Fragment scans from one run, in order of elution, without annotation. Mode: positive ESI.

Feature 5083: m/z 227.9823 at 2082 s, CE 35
strong (>30%): 186.9896
weak (<5%): 158.1731 182.0751

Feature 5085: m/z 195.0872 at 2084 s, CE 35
strong (>30%): 138.0079
medium (5-30%): 133.0111
weak (<5%): 88.8629 109.0108 154.0209

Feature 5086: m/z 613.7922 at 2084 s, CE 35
strong (>30%): 174.4550 392.6788 443.7004

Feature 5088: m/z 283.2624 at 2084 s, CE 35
strong (>30%): 109.1141 135.1087 137.1763 148.9565 205.2120 239.0156 247.0933
medium (5-30%): 121.1195 132.8810 154.9967 164.8677 177.1051 241.2249 242.0667 266.1240

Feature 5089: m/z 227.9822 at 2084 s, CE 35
strong (>30%): 186.9341
medium (5-30%): 129.0569 175.0602 183.1388 193.2435

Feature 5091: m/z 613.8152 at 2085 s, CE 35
strong (>30%): 442.3692 583.6695 593.1898
medium (5-30%): 347.1390 571.3192

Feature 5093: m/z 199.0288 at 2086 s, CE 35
strong (>30%): 157.9746
medium (5-30%): 83.0685 111.1293 128.0328 162.8966 181.0836
weak (<5%): 71.0753 73.9811 79.0257 82.0359 85.8660 94.9907 99.9685 106.9484 110.0090 120.9362 125.0023 138.9220 142.0584 156.1604

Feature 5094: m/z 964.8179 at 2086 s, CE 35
strong (>30%): 832.2891 946.9990

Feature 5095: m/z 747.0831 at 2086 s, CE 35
strong (>30%): 399.7874

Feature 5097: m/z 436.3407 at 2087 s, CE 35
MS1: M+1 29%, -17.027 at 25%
strong (>30%): 391.1613
weak (<5%): 259.9618 382.9139 389.9305 426.7974 427.8615

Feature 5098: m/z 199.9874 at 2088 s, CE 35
strong (>30%): 158.8335
weak (<5%): 82.0652 182.0634

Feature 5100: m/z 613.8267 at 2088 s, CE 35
strong (>30%): 545.7308
medium (5-30%): 573.8847 577.9936

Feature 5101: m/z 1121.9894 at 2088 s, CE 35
strong (>30%): 890.2246 990.0431
medium (5-30%): 483.0843 566.2897 654.9547 779.4018 877.8519 890.8888 1008.3579
weak (<5%): 991.3036

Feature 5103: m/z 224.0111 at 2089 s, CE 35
strong (>30%): 182.8167 207.1116 208.1767
medium (5-30%): 177.9946 179.9308

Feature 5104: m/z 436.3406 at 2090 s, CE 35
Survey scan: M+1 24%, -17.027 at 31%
strong (>30%): 390.9819
medium (5-30%): 278.8257 391.7347
weak (<5%): 260.1508

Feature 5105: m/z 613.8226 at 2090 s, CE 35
strong (>30%): 561.2846 569.8537 579.2941 595.1763 596.9490

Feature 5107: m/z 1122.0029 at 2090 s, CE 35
strong (>30%): 990.1484
medium (5-30%): 642.7076 766.1300 766.9460 775.2528 778.0741 878.1307 879.3593 889.8015 991.1902
weak (<5%): 837.0505 891.2448

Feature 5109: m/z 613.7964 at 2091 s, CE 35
strong (>30%): 507.1349 513.7849 585.8901
medium (5-30%): 454.0599 482.3760 499.1139

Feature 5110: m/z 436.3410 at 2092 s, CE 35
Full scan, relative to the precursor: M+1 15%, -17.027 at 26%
strong (>30%): 391.2056
medium (5-30%): 419.0182

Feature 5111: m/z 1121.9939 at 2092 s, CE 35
strong (>30%): 890.0183 990.1083
medium (5-30%): 567.2961 778.2017 789.9197 869.8007 878.2539 878.9635 880.3073 891.3102 991.1686 1069.2341
weak (<5%): 412.7053 547.6929 556.0466 665.2584 667.3951 766.2322 857.8735 876.3136 1013.8518

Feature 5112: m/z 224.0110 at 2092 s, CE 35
strong (>30%): 182.8829 207.0944
medium (5-30%): 200.9233 206.0155
weak (<5%): 168.0741 178.0633 179.1803 188.8024 207.8466

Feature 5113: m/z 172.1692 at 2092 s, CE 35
strong (>30%): 130.9117
medium (5-30%): 110.9002 129.8954 151.8977
weak (<5%): 97.8963

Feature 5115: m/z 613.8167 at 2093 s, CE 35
strong (>30%): 208.6764 606.7126

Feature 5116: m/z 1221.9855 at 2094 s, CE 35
strong (>30%): 889.8832 978.1011 990.2490 1090.0681
medium (5-30%): 703.0943 778.1704 878.2415 970.0350 991.1982 1030.7388 1070.2014 1091.1052
weak (<5%): 635.0332 666.3960 667.0979 678.0461 683.0968 866.9949 880.3905 896.7659 1078.3716 1107.7897

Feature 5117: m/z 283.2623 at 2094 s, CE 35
strong (>30%): 265.2563
medium (5-30%): 96.9408 108.9691 135.1466 194.1981 213.2403 241.9370 247.1032
weak (<5%): 165.1313

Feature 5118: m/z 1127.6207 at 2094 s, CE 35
strong (>30%): 571.7789 1027.6790

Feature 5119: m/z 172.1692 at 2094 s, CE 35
strong (>30%): 130.8271 154.1461
medium (5-30%): 79.9164 151.1259

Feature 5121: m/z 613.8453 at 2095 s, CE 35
strong (>30%): 533.9084

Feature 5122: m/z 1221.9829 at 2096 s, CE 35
strong (>30%): 890.1279 978.0345 990.2576 1090.0474
medium (5-30%): 434.2346 478.1197 665.7330 766.0546 778.0983 779.0903 878.1013 978.6552 990.9938 1091.1580 1183.4606
weak (<5%): 485.0040 503.5944 668.3800 966.2616 969.9711

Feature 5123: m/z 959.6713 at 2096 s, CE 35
strong (>30%): 868.1868 913.6703

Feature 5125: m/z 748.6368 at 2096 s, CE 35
strong (>30%): 632.7125

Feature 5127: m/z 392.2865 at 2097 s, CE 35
strong (>30%): 149.8189 167.1853 167.8501 278.7047 280.1219 356.4311

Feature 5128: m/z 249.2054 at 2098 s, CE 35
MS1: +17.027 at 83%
strong (>30%): 172.9378
medium (5-30%): 114.8559 202.9141 230.9568
weak (<5%): 116.9987 159.0339 175.0007 189.2383 207.8175 221.1011 227.1698

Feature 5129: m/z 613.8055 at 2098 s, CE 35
strong (>30%): 493.5765 527.2227 586.7234

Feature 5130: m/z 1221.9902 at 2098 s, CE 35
strong (>30%): 990.0264 1090.0513 1222.0073
medium (5-30%): 765.8852 778.1053 846.2809 866.1578 867.9617 878.2598 978.2854 991.1420 998.3944 1070.1150 1090.7560
weak (<5%): 645.4788 663.3442 666.0077

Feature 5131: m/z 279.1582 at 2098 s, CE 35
strong (>30%): 204.8382
medium (5-30%): 149.0441 166.9251 237.0367 238.0600
weak (<5%): 243.1686 261.0664

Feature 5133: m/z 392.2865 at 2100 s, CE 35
strong (>30%): 148.9332 260.8384 280.0447 347.0987
medium (5-30%): 150.0917 157.0645 254.0878 259.9355 279.3388 314.2114 327.9008 328.9247 351.0320
weak (<5%): 145.8479 277.0203

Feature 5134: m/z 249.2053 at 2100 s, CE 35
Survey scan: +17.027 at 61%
strong (>30%): 172.9389
medium (5-30%): 230.8007
weak (<5%): 86.9335 163.1262 199.7777

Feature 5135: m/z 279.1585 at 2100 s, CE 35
strong (>30%): 149.0106 166.9620 221.2791 237.7941 243.2796

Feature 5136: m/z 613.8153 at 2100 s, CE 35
strong (>30%): 595.3198 604.3466
medium (5-30%): 358.1055 362.7603 445.3231 483.0553 483.6898 584.8165 596.3444

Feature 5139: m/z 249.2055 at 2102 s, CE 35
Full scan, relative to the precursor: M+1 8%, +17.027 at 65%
strong (>30%): 172.9789
medium (5-30%): 100.8629 114.9539 123.1358 202.9253 220.9859
weak (<5%): 174.9183 193.0272 207.9734 234.8595

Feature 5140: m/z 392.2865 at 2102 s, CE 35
strong (>30%): 148.9073
medium (5-30%): 149.9931 168.0583 280.0048 357.0384 375.1653

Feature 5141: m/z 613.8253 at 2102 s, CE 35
strong (>30%): 534.3503

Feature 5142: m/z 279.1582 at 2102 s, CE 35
strong (>30%): 204.9490
medium (5-30%): 167.0619 204.1409
weak (<5%): 148.9629 154.9224 197.0976 208.9665 261.3070

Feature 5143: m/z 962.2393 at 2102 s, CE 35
strong (>30%): 943.7136

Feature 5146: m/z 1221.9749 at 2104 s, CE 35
strong (>30%): 877.9838 978.1104 990.1138 1090.1683 1091.1089 1221.9706
medium (5-30%): 398.1187 646.1428 675.0601 745.8015 778.0460 858.2240 890.0875 978.9554 1069.9670
weak (<5%): 655.1485 765.8439 783.9125 879.0626

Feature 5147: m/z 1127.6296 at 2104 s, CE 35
strong (>30%): 1025.6733

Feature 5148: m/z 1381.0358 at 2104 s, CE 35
strong (>30%): 603.0545

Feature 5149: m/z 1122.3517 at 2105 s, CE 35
strong (>30%): 767.0107 890.2858 990.1390
medium (5-30%): 678.2128 777.7065 779.1453 790.2872 878.2015 878.9352 891.2896 990.9224

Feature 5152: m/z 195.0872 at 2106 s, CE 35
strong (>30%): 137.9927
medium (5-30%): 89.0532 110.0864 133.9645 153.9467
weak (<5%): 132.9691 180.9665

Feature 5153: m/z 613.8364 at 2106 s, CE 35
strong (>30%): 328.4553 362.3839 554.9891
medium (5-30%): 525.2479

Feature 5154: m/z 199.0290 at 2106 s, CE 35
strong (>30%): 157.9930
medium (5-30%): 67.0491 81.0711 82.8717 93.0248 94.0244 94.9204 95.9639 96.8844 111.1410 157.0156 163.0385 181.0815
weak (<5%): 68.9094 97.8928 119.0176 125.1428 125.9778 136.9868 139.0160 143.0329

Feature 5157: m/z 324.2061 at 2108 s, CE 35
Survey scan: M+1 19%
strong (>30%): 268.2151

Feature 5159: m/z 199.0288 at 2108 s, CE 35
strong (>30%): 157.9628
medium (5-30%): 86.0693 95.8541 120.9685 181.0745
weak (<5%): 68.9919 78.8818 81.0086 82.8708 100.0935 105.0707 110.0913 111.0946

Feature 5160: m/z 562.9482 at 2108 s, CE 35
strong (>30%): 447.2656 499.8569 544.5586

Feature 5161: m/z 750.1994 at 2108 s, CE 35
strong (>30%): 622.2020 731.5733

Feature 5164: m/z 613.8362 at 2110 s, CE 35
strong (>30%): 412.8368 489.0627 549.7450 570.3949 577.2264 597.1045

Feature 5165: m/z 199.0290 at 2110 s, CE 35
strong (>30%): 157.9818
medium (5-30%): 82.9072 96.8680 99.9268 121.0471 163.1759 181.0914
weak (<5%): 79.0890 95.1071 99.1322 125.1368 126.9996 135.0311

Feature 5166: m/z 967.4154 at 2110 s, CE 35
strong (>30%): 805.7485

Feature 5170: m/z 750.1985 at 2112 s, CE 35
strong (>30%): 725.7455

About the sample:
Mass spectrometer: LTQ-FT (Thermo Fisher Scientific)
This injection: blank or medium control
Project: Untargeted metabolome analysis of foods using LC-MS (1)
